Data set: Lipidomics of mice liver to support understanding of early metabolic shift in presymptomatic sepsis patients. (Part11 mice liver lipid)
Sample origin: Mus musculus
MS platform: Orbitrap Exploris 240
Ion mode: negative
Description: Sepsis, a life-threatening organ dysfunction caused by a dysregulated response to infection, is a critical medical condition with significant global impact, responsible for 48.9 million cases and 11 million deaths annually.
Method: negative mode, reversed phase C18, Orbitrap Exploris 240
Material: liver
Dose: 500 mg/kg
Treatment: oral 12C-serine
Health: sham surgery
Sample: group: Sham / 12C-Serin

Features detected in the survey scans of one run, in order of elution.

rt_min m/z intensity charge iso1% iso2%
3.72 298.047 1.4e5 - - -
3.72 754.177 1.0e5 - - -
3.73 203.074 3.6e5 - - -
3.73 241.057 3.6e5 - - -
3.73 868.048 3.6e5 1 71 89
3.73 310.931 3.4e5 - - -
3.73 1456.239 3.0e5 1 123 -
3.73 201.071 2.7e5 - - -
3.73 891.170 1.9e5 - - -
3.73 763.157 1.9e5 1 66 72
3.73 878.077 1.8e5 - - -
3.73 225.025 1.7e5 - - -
3.73 807.042 1.6e5 - - -
3.73 858.057 1.5e5 - - -
3.73 227.493 1.4e5 - - -
3.73 813.192 1.3e5 - - -
3.73 893.169 1.1e5 - - -
3.73 789.112 1.1e5 - - -
3.73 955.101 1.0e5 - - -
3.73 227.498 8.0e4 - - -
3.73 508.815 7.7e4 - - -
3.74 846.011 4.2e5 1 51 60
3.74 297.047 4.1e5 - - -
3.74 1420.261 2.9e5 - - -
3.74 844.013 2.8e5 1 64 -
3.74 224.028 2.0e5 - - -
3.74 447.064 1.8e5 - - -
3.74 857.057 1.4e5 - - -
3.74 645.130 1.4e5 - - -
3.74 446.906 1.1e5 - - -
3.74 841.069 1.0e5 1 81 -
3.74 850.007 9.8e4 - - -
3.76 771.146 3.2e5 - - -
3.76 833.041 3.0e5 1 46 -
3.76 831.044 2.8e5 - - -
3.76 815.154 2.8e5 1 64 -
3.76 590.446 1.9e5 - - -
3.76 856.056 1.2e5 - - -
3.76 647.129 9.6e4 - - -
3.77 644.850 9.2e4 - - -
3.79 744.047 3.4e5 1 63 76
3.79 559.216 3.2e5 1 39 -
3.79 249.978 1.9e5 - - -
3.79 754.075 1.6e5 1 63 -
3.79 734.019 1.4e5 1 61 92
3.79 578.141 1.4e5 1 24 -
3.79 568.112 1.2e5 - - -
3.79 239.949 1.2e5 - - -
3.79 217.866 1.2e5 - - -
3.79 443.247 1.1e5 - - -
3.79 225.897 7.7e4 - - -
3.79 570.109 7.3e4 - - -
3.80 261.892 9.1e4 - - -
3.81 794.497 9.6e4 1 45 -
3.82 791.486 1.4e5 1 53 15
3.84 858.549 8.2e4 1 42 -
3.87 755.115 2.0e5 1 65 49
3.87 595.101 8.6e4 1 55 36
3.90 200.859 1.1e5 - - -
3.92 841.502 2.5e5 1 50 17
3.93 715.125 7.7e4 - - -
3.94 831.094 7.7e4 1 54 44
3.95 492.109 7.4e4 1 28 -
3.97 560.435 1.3e5 1 43 -
3.97 602.446 1.3e5 1 33 -
4.00 867.517 1.4e5 1 59 18
4.00 421.226 7.0e4 1 21 -
4.01 383.189 3.3e5 1 42 -
4.01 495.221 2.5e5 1 24 -
4.01 412.192 2.4e5 1 27 -
4.01 402.163 1.9e5 1 28 36
4.01 448.099 1.3e5 1 25 -
4.01 454.135 1.2e5 1 20 68
4.01 445.239 1.2e5 1 29 -
4.01 219.892 8.9e4 - - -
4.01 803.103 8.8e4 1 63 72
4.01 504.116 8.3e4 - - -
4.01 221.889 8.2e4 - - -
4.01 343.995 7.9e4 - - -
4.01 537.268 6.8e4 1 45 -
4.02 721.127 1.6e5 1 67 80
4.02 425.170 9.0e4 1 29 -
4.02 731.065 8.4e4 1 57 52
4.02 748.147 7.7e4 - - -
4.03 885.489 1.8e5 1 39 -
4.03 755.115 1.6e5 1 60 41
4.03 271.007 8.2e4 - - -
4.04 947.459 9.7e4 1 58 -
4.04 1015.446 8.8e4 1 44 -
4.04 726.123 7.4e4 - - -
4.08 219.845 3.4e5 - - -
4.08 655.159 6.8e4 1 64 41
4.09 510.197 8.8e4 - - -
4.09 546.174 8.6e4 - - -
4.09 502.138 8.0e4 - - -
4.09 607.328 7.6e4 1 45 -
4.10 221.842 2.3e5 - - -
4.10 802.141 1.2e5 1 52 -
4.10 254.957 1.1e5 - - -
4.10 308.907 6.9e4 - - -
